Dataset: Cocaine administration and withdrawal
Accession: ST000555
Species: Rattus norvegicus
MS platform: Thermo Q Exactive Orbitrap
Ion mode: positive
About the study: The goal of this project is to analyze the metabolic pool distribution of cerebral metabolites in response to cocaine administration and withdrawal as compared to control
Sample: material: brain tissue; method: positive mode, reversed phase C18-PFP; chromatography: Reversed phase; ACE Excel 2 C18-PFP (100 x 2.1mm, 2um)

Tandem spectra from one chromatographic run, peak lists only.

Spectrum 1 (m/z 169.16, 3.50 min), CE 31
107.13 , 17; 109.12 , 12
123.22 , 33; 136.99 , 69
141.12 , 68; 150.14 , 813
151.10 , 1000; 152.17 , 17

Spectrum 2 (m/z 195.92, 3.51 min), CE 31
134.10 , 19; 149.21 , 22
151.10 , 39; 154.16 , 33
163.32 , 172; 163.99 , 1000
167.13 , 25; 177.08 , 90
178.08 , 113; 179.03 , 28

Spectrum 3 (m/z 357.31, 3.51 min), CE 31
251.56 , 14; 295.52 , 14
340.16 , 1000; 340.78 , 35
348.64 , 949

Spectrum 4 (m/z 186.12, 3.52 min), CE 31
110.07 , 881; 123.14 , 145
139.11 , 181; 140.12 , 103
153.07 , 105; 157.11 , 201
167.04 , 1000; 168.24 , 455
169.08 , 589; 170.01 , 149

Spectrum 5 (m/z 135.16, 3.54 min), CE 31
89.14 , 1000; 91.00 , 13
93.20 , 17; 103.12 , 11
107.12 , 73; 117.13 , 15
135.15 , 22

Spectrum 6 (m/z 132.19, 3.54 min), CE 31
86.12 , 1000; 104.13 , 14
113.12 , 12; 114.07 , 21
115.15 , 12

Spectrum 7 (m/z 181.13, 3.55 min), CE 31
132.32 , 46; 133.18 , 600
134.13 , 1000; 135.12 , 193
148.96 , 151; 161.06 , 24
162.06 , 41; 163.09 , 39
164.11 , 10

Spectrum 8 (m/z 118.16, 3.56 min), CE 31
72.10 , 1000; 100.15 , 12

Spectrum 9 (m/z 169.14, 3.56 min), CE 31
107.19 , 20; 109.20 , 17
123.20 , 39; 125.08 , 35
137.08 , 134; 141.14 , 107
150.15 , 814; 151.11 , 1000
152.14 , 19

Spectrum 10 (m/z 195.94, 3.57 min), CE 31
151.14 , 19; 163.93 , 1000
167.07 , 14; 177.09 , 28
178.10 , 30; 179.09 , 11
181.86 , 11

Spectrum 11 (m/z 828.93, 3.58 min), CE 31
647.46 , 85; 707.98 , 227
712.24 , 179; 752.83 , 216
753.47 , 171; 781.38 , 610
799.05 , 75; 803.22 , 1000
810.94 , 66; 812.42 , 309

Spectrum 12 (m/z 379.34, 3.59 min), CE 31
244.14 , 21; 245.12 , 30
273.67 , 20; 317.50 , 11
360.19 , 12; 361.56 , 54
362.21 , 734; 370.66 , 1000

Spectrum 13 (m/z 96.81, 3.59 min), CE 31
55.11 , 477; 67.15 , 63
69.18 , 718; 78.46 , 91
79.20 , 1000

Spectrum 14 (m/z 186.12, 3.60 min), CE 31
110.10 , 737; 123.14 , 134
139.06 , 140; 140.21 , 125
149.16 , 103; 157.15 , 190
167.05 , 1000; 168.18 , 360
169.03 , 655; 170.11 , 103

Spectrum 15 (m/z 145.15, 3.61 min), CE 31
85.10 , 1000; 86.10 , 65
98.08 , 32; 99.09 , 94
100.06 , 20; 101.03 , 49
103.18 , 53; 117.07 , 14
126.02 , 28; 127.06 , 702

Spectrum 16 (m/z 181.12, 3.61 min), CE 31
132.11 , 29; 133.16 , 625
134.12 , 1000; 135.12 , 224
136.19 , 14; 149.06 , 345
160.91 , 28; 162.09 , 45
163.07 , 70; 164.04 , 14

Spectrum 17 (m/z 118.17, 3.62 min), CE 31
72.09 , 1000; 100.08 , 15

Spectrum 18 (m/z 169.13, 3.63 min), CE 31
107.22 , 28; 109.16 , 22
123.12 , 44; 125.09 , 11
127.24 , 11; 137.00 , 116
141.13 , 126; 150.14 , 835
151.13 , 1000; 152.18 , 27

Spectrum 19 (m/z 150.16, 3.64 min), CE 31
107.12 , 602; 108.21 , 43
121.04 , 271; 122.19 , 260
123.11 , 1000; 130.16 , 127
131.06 , 723; 132.11 , 946
133.14 , 352; 150.13 , 128

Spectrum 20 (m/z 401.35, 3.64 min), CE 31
229.66 , 10; 251.61 , 39
273.45 , 16; 295.60 , 28
339.54 , 12; 384.28 , 808
392.70 , 1000

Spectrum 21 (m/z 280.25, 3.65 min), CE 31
204.94 , 15; 207.27 , 57
219.17 , 47; 234.24 , 1000
235.19 , 155; 236.22 , 69
237.23 , 12; 263.15 , 15

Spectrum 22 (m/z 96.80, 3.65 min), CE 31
55.14 , 521; 67.25 , 58
67.99 , 37; 69.14 , 886
79.13 , 1000; 97.06 , 110

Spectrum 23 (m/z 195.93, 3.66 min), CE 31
133.12 , 17; 149.13 , 17
151.14 , 26; 163.38 , 109
163.99 , 1000; 167.09 , 18
177.09 , 52; 178.07 , 78
179.01 , 21; 181.67 , 16

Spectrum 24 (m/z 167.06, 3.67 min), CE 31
107.16 , 51; 120.07 , 250
121.11 , 109; 123.16 , 49
134.95 , 1000; 138.12 , 75
139.11 , 68; 148.28 , 55
149.09 , 282; 150.05 , 241

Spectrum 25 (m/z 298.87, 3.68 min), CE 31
149.16 , 42; 150.11 , 1000
212.03 , 129; 267.19 , 11
270.18 , 32; 271.23 , 22
280.11 , 60; 281.08 , 30
282.09 , 12

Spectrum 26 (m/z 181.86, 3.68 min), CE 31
133.17 , 463; 134.16 , 1000
135.12 , 365; 136.14 , 46
140.11 , 57; 148.97 , 56
150.12 , 34; 161.97 , 34
163.13 , 37; 164.14 , 22

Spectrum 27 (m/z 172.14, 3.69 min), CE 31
88.28 , 201; 89.19 , 614
125.23 , 243; 126.23 , 178
129.95 , 524; 139.09 , 200
140.02 , 246; 153.13 , 1000
154.12 , 714; 155.04 , 533

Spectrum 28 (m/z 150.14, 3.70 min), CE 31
106.96 , 20; 121.13 , 13
122.18 , 146; 123.16 , 34
130.11 , 180; 131.08 , 802
132.10 , 1000; 133.17 , 144
148.15 , 29; 150.16 , 217

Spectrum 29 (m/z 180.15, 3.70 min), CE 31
59.17 , 49; 119.08 , 92
121.19 , 145; 132.28 , 87
133.13 , 734; 134.14 , 1000
135.18 , 214; 161.07 , 775
162.14 , 275; 163.09 , 785

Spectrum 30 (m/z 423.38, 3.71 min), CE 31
229.58 , 26; 251.54 , 44
273.54 , 72; 295.63 , 28
317.58 , 29; 392.83 , 19
404.27 , 45; 405.56 , 71
406.28 , 1000; 414.69 , 546
